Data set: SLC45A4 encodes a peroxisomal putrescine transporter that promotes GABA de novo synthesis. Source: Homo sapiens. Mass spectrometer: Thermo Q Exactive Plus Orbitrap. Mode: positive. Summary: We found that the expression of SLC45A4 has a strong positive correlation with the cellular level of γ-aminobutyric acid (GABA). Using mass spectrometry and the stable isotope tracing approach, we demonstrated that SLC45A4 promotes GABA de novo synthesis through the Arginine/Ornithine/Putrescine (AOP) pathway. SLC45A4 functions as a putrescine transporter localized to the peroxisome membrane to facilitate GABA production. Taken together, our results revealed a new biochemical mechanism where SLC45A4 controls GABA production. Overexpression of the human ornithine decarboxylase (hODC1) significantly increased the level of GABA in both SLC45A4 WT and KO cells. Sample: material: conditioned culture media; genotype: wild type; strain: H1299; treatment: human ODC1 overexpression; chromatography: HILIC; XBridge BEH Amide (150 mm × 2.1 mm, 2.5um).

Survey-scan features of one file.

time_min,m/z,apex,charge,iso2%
5.76,160.902,6.6e5,-,-
5.76,218.943,4.3e5,-,-
5.76,321.131,3.0e5,-,-
5.76,165.931,2.8e5,-,-
5.76,231.100,2.8e5,-,-
5.77,136.940,6.0e6,1,16
5.77,94.930,1.6e6,-,-
5.77,399.178,1.5e6,1,6
5.77,176.876,1.3e6,-,-
5.77,234.917,6.4e5,-,-
5.77,277.105,5.3e5,-,-
5.77,237.979,3.1e5,-,-
5.77,120.967,7.8e5,-,-
5.78,79.990,5.7e5,-,-
5.78,156.042,6.1e5,1,-
5.79,591.938,2.8e5,1,-
5.80,194.855,3.6e5,-,-
5.86,315.018,1.4e6,1,15
5.86,224.018,7.1e5,-,-
5.87,299.044,1.1e6,1,10
5.88,194.118,3.8e5,-,-
5.88,247.167,7.0e5,-,-
5.88,274.039,5.5e5,-,-
5.90,277.062,6.9e7,1,11
5.90,354.170,4.5e5,1,-
5.90,239.106,6.1e7,1,4
5.90,478.208,5.3e5,-,-
5.90,591.938,4.0e5,1,-
5.90,131.118,3.8e5,-,-
5.90,569.937,2.9e5,1,-
5.91,571.933,1.5e6,1,5
5.91,297.159,1.0e7,1,-
5.91,515.162,2.4e6,1,14
5.91,240.104,3.8e5,-,-
5.91,283.144,3.1e5,-,-
5.92,477.205,2.8e6,-,-
5.92,318.080,3.1e5,-,-
5.92,326.150,3.9e5,-,-
5.92,737.286,3.1e5,1,-
5.93,298.155,8.0e6,1,4
5.93,499.187,1.5e6,-,-
5.93,533.125,7.9e5,1,51
5.94,261.088,2.2e7,1,4
5.94,302.115,1.1e6,-,-
5.95,554.906,1.2e6,-,-
5.95,537.878,2.9e5,-,-
5.95,500.191,2.9e5,-,-
5.95,240.028,2.9e5,-,-
5.96,419.275,7.0e5,-,-
5.98,279.039,3.5e5,-,-
5.99,154.072,8.7e5,-,-
6.00,203.053,2.9e5,-,-
6.01,208.044,7.1e5,1,-
6.03,115.087,5.9e5,-,-
6.06,283.070,5.9e5,1,-
6.08,144.928,2.8e5,-,-
6.08,222.005,1.1e6,1,-
6.08,146.165,5.3e5,-,-
6.09,120.966,3.5e5,-,-
6.10,262.982,1.2e6,-,-
6.10,234.918,9.9e5,-,-
6.10,168.946,9.7e5,-,-
6.10,239.978,9.2e5,-,-
6.10,296.918,5.3e5,-,-
6.10,274.910,3.9e5,-,-
6.10,241.973,3.6e5,-,-
6.10,219.110,6.1e5,1,-
6.10,104.958,4.3e5,-,-
6.10,318.900,4.1e5,-,-
6.10,177.135,3.5e5,-,-
6.11,105.027,5.5e5,-,-
6.11,245.100,3.2e5,-,-
6.11,176.055,5.0e5,-,-
6.12,362.957,1.4e6,1,41
6.12,384.207,8.1e5,-,-
6.12,202.969,7.4e5,-,-
6.12,104.959,6.8e5,-,-
6.12,284.972,8.9e5,-,-
6.12,144.985,5.3e5,-,-
6.12,170.978,3.6e5,-,-
6.12,184.889,3.1e5,-,-
6.13,140.068,4.0e6,1,-
6.13,508.991,4.3e5,-,-
6.13,329.007,3.3e5,-,-
6.13,225.035,3.1e5,-,-
6.13,480.927,8.5e5,-,-
6.13,526.964,4.0e5,-,-
6.13,268.861,3.6e5,-,-
6.13,446.956,3.5e5,-,-
6.14,106.972,9.1e5,-,-
6.14,366.976,3.8e5,-,-
6.14,788.936,3.1e5,-,-
6.15,278.944,8.5e5,-,-
6.15,502.972,3.3e5,-,-
6.15,215.986,3.1e5,-,-
6.15,578.961,4.6e5,-,-
6.15,527.976,4.5e5,2,-
6.15,240.967,3.9e5,-,-
6.16,524.953,6.9e5,-,-
6.16,680.992,3.6e5,-,-
6.16,911.006,3.3e5,-,-
6.16,931.943,3.1e5,-,-
6.16,188.999,2.1e6,-,-
6.16,255.986,1.2e6,-,-
6.16,786.956,8.3e5,-,-
6.16,539.470,8.2e5,-,-
6.16,360.947,6.0e5,-,-
6.16,685.934,5.9e5,-,-
6.16,662.475,4.9e5,-,-
6.16,907.981,4.3e5,-,-
6.16,829.004,4.1e5,-,-
6.16,521.928,3.6e5,-,-
6.16,569.969,3.2e5,-,-
6.16,510.937,3.0e5,-,-
6.16,580.959,3.0e5,-,-
6.17,500.992,2.6e6,-,-
6.17,165.013,1.7e6,-,-
6.17,434.984,1.5e6,-,-
6.17,673.954,1.1e6,2,-
6.17,390.994,8.8e5,-,-
6.17,568.977,4.9e5,-,-
6.17,376.967,4.0e5,-,-
6.17,926.026,3.4e5,-,-
6.17,490.961,3.1e5,-,-
6.17,172.980,5.1e6,1,-
6.17,106.997,1.3e6,-,-
6.17,642.985,4.2e5,-,-
6.17,748.949,2.7e5,-,-
6.18,825.979,5.6e5,2,-
6.18,770.963,4.8e5,-,-
6.18,601.983,4.7e5,-,-
6.18,334.984,4.6e5,-,-
6.18,531.962,4.2e5,-,-
6.18,572.963,4.1e5,-,-
6.18,132.003,3.2e5,-,-
6.18,683.986,3.2e5,-,-
6.18,852.965,3.2e5,-,-
6.18,416.987,3.0e5,-,-
6.18,268.998,2.6e8,1,1
6.18,351.001,1.1e8,1,2
6.18,433.005,7.0e7,1,2
6.18,515.008,3.9e7,1,3
6.18,292.960,2.4e7,1,-
6.18,597.011,2.1e7,1,4
6.18,254.983,1.7e7,-,-
6.18,374.963,1.6e7,-,-
6.18,538.969,1.3e7,1,-
6.18,679.014,1.1e7,1,5
6.18,620.972,8.8e6,-,-
6.18,456.966,7.2e6,1,-
6.18,702.975,6.1e6,1,3
6.18,516.987,5.6e6,1,-
6.18,336.986,5.5e6,1,-
6.18,761.017,5.3e6,1,7
6.18,526.988,4.6e6,1,-
6.18,567.990,4.1e6,2,-
6.18,418.989,4.1e6,-,-
6.18,784.978,4.0e6,1,-
6.18,90.977,3.6e6,-,-
6.18,270.978,2.8e6,-,-
6.18,843.020,2.6e6,-,-
6.18,579.970,2.4e6,1,-
6.18,608.991,2.4e6,2,-
6.18,866.981,2.1e6,1,-
6.18,582.995,2.0e6,1,-
6.18,649.993,1.8e6,2,-
6.18,661.973,1.8e6,-,-
6.18,622.951,1.6e6,-,-
6.18,509.948,1.4e6,-,-
6.18,925.023,1.3e6,-,-
6.18,948.984,1.3e6,1,-
6.18,704.954,1.3e6,-,-
6.18,527.490,1.2e6,-,-
6.18,664.998,1.2e6,-,-
6.18,690.994,1.2e6,1,-
6.18,644.933,1.2e6,-,-
6.18,743.976,1.2e6,-,-
6.18,808.939,1.1e6,1,-
6.18,632.952,1.1e6,-,-
6.18,714.955,1.0e6,2,-
6.18,726.936,9.9e5,-,-
6.18,485.987,8.0e5,-,-
6.18,731.996,7.9e5,1,-
6.18,144.985,7.6e5,-,-
6.18,519.982,7.4e5,-,-
6.18,472.997,7.2e5,-,-
6.18,747.001,7.2e5,-,-
6.18,560.982,6.2e5,-,-
6.18,688.959,6.0e5,-,-
6.18,600.970,6.0e5,-,-
6.18,919.962,5.9e5,-,-
6.18,498.469,5.8e5,-,-
6.18,621.474,5.7e5,-,-
6.18,837.960,5.5e5,2,-
6.18,442.950,4.7e5,-,-
6.18,744.478,4.5e5,-,-
6.18,638.012,4.4e5,-,-
6.18,654.966,4.1e5,-,-
6.18,720.015,3.9e5,-,-
6.18,785.479,3.7e5,-,-
6.18,736.968,3.7e5,-,-
6.18,732.496,3.2e5,-,-
6.18,695.967,3.2e5,-,-
6.18,135.003,2.8e5,-,-
6.19,104.993,2.8e8,1,-
6.19,186.995,2.6e8,1,-
6.19,146.019,2.6e7,-,-
6.19,226.988,2.3e7,-,-
6.19,562.930,1.0e6,-,-
6.19,755.957,1.0e6,-,-
6.19,580.472,8.3e5,-,-
6.19,796.959,6.8e5,2,-
6.19,890.942,5.8e5,-,-
6.19,603.931,5.0e5,2,-
6.19,756.458,4.4e5,-,-
6.19,878.961,4.2e5,-,-
6.19,772.999,4.1e5,2,-
6.19,728.915,3.4e5,-,-
6.19,551.452,3.3e5,-,-
6.19,592.453,3.2e5,-,-
6.19,622.977,2.9e5,-,-
6.19,228.992,3.3e5,-,-
6.19,615.912,2.9e5,-,-
6.20,510.450,3.3e5,-,-
6.20,609.994,3.0e5,-,-
6.20,972.945,2.8e5,-,-
6.20,228.022,2.1e6,1,-
6.20,147.022,1.3e6,-,-
6.20,227.991,1.0e6,-,-
6.20,844.023,5.7e5,-,-
6.20,868.957,4.5e5,-,-
6.20,419.993,4.5e5,-,-
6.20,613.964,3.7e5,-,-
6.20,501.995,3.6e5,-,-
6.20,590.994,3.4e5,-,-
6.20,813.999,3.2e5,-,-
6.20,541.951,2.7e5,-,-
6.21,497.967,2.3e6,-,-
6.21,598.990,1.2e6,-,-
6.21,550.950,1.1e6,-,-
6.21,621.976,1.1e6,-,-
6.21,212.972,7.0e5,-,-
6.21,606.956,6.5e5,-,-
6.21,297.989,6.3e5,-,-
6.21,767.937,6.1e5,-,-
6.21,703.476,4.9e5,-,-
6.21,244.954,4.2e5,-,-
6.21,271.973,3.1e5,-,-
6.21,592.939,3.1e5,-,-
6.21,458.970,2.8e5,-,-
6.21,375.966,1.2e6,-,-
6.21,738.915,4.5e5,-,-
6.21,294.963,3.6e5,-,-
6.21,902.922,2.7e5,-,-
6.22,540.948,1.7e6,-,-
6.22,950.961,4.6e5,-,-
6.22,129.957,4.5e5,-,-
6.22,691.496,4.3e5,-,-
6.22,540.973,3.6e5,-,-
6.22,498.956,3.4e5,-,-
6.22,518.966,1.4e6,-,-
6.22,591.951,1.2e6,-,-
6.22,268.857,5.3e5,-,-
6.22,849.940,4.0e5,-,-
6.22,633.453,3.5e5,-,-
6.22,623.954,3.3e5,-,-
6.23,104.958,9.7e5,-,-
6.23,414.955,6.6e5,-,-
6.23,468.946,4.9e5,-,-
6.23,349.183,4.1e5,-,-
6.23,105.027,4.3e5,-,-
6.23,551.939,2.9e5,-,-
6.24,133.983,1.2e6,-,-
6.24,496.959,6.5e5,-,-
6.24,436.963,5.6e5,-,-
6.24,542.928,4.9e5,-,-
6.24,624.931,4.8e5,-,-
6.24,187.079,3.4e5,-,-
6.24,533.909,2.9e5,-,-
6.25,706.933,4.0e5,-,-
6.25,128.954,2.9e7,-,-
6.25,444.960,7.3e5,1,-
6.25,305.157,6.2e5,-,-
6.25,247.004,3.4e5,-,-
6.26,376.942,1.9e6,-,-
6.26,458.945,1.0e6,-,-
6.26,261.131,9.4e5,-,-
6.26,398.924,9.3e5,-,-
6.26,299.110,5.3e5,-,-
6.26,520.946,5.2e5,-,-
6.26,383.204,3.9e6,-,-
6.26,332.952,1.5e6,-,-
6.26,106.972,9.5e5,-,-
6.27,426.988,7.6e5,1,-
6.27,105.026,7.1e5,-,-
6.27,186.917,2.8e5,-,-
6.28,294.939,1.2e6,-,-
6.28,344.985,9.7e5,-,-
6.28,104.959,6.3e5,-,-
6.28,250.949,4.1e6,-,-
6.28,280.954,1.9e6,-,-
6.28,316.921,1.2e6,-,-
6.28,176.055,3.8e5,-,-
6.28,460.925,3.6e5,-,-
6.28,239.089,2.9e5,-,-
6.29,365.136,9.8e5,-,-
6.29,378.921,4.7e5,-,-
6.29,210.957,2.1e6,-,-
6.29,337.105,7.2e5,-,-
6.30,272.957,5.6e5,-,-
6.30,173.079,3.2e6,1,-
6.30,282.950,7.6e5,-,-
6.30,261.110,6.5e5,-,-
6.30,219.110,5.1e5,-,-
6.30,139.012,3.2e5,-,-
6.31,201.073,4.4e5,-,-
6.31,273.167,3.9e5,-,-
6.31,171.063,3.0e5,-,-
6.31,318.900,5.2e5,-,-
6.33,217.105,2.5e6,-,-
6.33,234.918,1.4e6,-,-
6.33,168.946,1.4e6,-,-
6.33,215.126,1.0e6,1,-
6.33,296.918,6.3e5,-,-
6.33,380.901,4.1e5,-,-
6.33,215.089,3.3e5,-,-
6.33,274.910,5.5e5,-,-
6.33,180.979,3.5e5,-,-
6.34,203.223,2.1e6,1,-
6.38,146.165,5.1e5,-,-
6.57,176.140,6.4e5,-,-
6.58,132.077,4.9e5,-,-
6.61,591.938,2.7e5,1,-
6.62,132.066,3.7e6,1,-
6.62,86.061,3.7e5,-,-
6.64,90.056,3.7e5,-,-
6.68,200.005,5.1e5,-,-
6.68,162.907,4.0e5,-,-
6.73,175.001,9.8e5,-,-
6.73,176.997,3.8e5,-,-
6.78,199.001,7.6e6,-,-
6.79,200.997,3.0e6,1,14
6.79,151.109,1.1e6,-,-
6.79,165.051,7.5e5,-,-
6.79,157.974,3.0e5,-,-
6.86,114.103,4.3e5,-,-
6.90,378.249,1.7e6,-,-
6.90,200.023,6.6e5,-,-
6.90,241.050,5.8e5,1,-
6.90,194.118,5.0e5,-,-
6.92,129.066,3.6e5,-,-
6.92,139.988,3.6e5,-,-
6.92,571.933,4.7e6,1,5
6.92,554.906,3.8e6,1,5
6.92,181.029,3.3e6,-,-
6.92,537.879,9.5e5,1,5
6.92,552.911,7.1e5,1,-
6.92,140.002,5.7e5,-,-
6.92,591.938,4.5e5,1,11
6.92,222.055,4.5e5,-,-
6.93,569.937,8.6e5,1,-
6.93,75.056,7.6e5,-,-
6.93,379.252,3.5e5,-,-
6.93,588.959,2.9e5,1,-
6.93,578.906,5.1e5,1,-
6.94,102.055,3.0e5,-,-
6.99,384.208,3.6e5,-,-
7.01,120.066,1.4e6,-,-
7.03,383.204,1.8e6,-,-
7.38,181.994,3.9e5,-,-
7.44,166.053,3.6e5,-,-
7.44,131.118,3.5e5,-,-
7.49,419.276,4.8e5,1,-
7.51,290.966,3.0e5,-,-
7.51,169.058,6.9e6,-,-
7.52,147.076,8.1e7,1,1
7.52,130.050,2.7e7,-,-
7.52,148.074,6.2e5,-,-
7.52,185.032,4.2e5,-,-
7.52,151.048,3.3e5,-,-
7.52,191.040,1.3e6,-,-
7.52,171.076,1.2e6,-,-
7.53,84.045,5.8e6,-,-
7.53,101.071,1.5e6,-,-
7.54,131.053,1.5e6,1,-
7.55,170.062,3.9e5,1,-
7.67,106.050,5.3e5,-,-
7.84,177.025,4.0e5,-,-
7.85,133.061,3.1e6,-,-
8.42,225.149,4.1e5,-,-
8.43,156.077,7.4e5,1,-
8.64,157.134,2.3e6,-,-
8.76,192.025,3.4e5,-,-
8.76,176.140,4.4e5,-,-
8.76,102.055,3.4e5,-,-
8.78,148.061,8.0e6,1,-
8.78,84.045,5.8e5,-,-
8.79,130.050,1.1e6,-,-
8.79,208.044,3.1e5,-,-
8.80,102.067,2.8e5,-,-
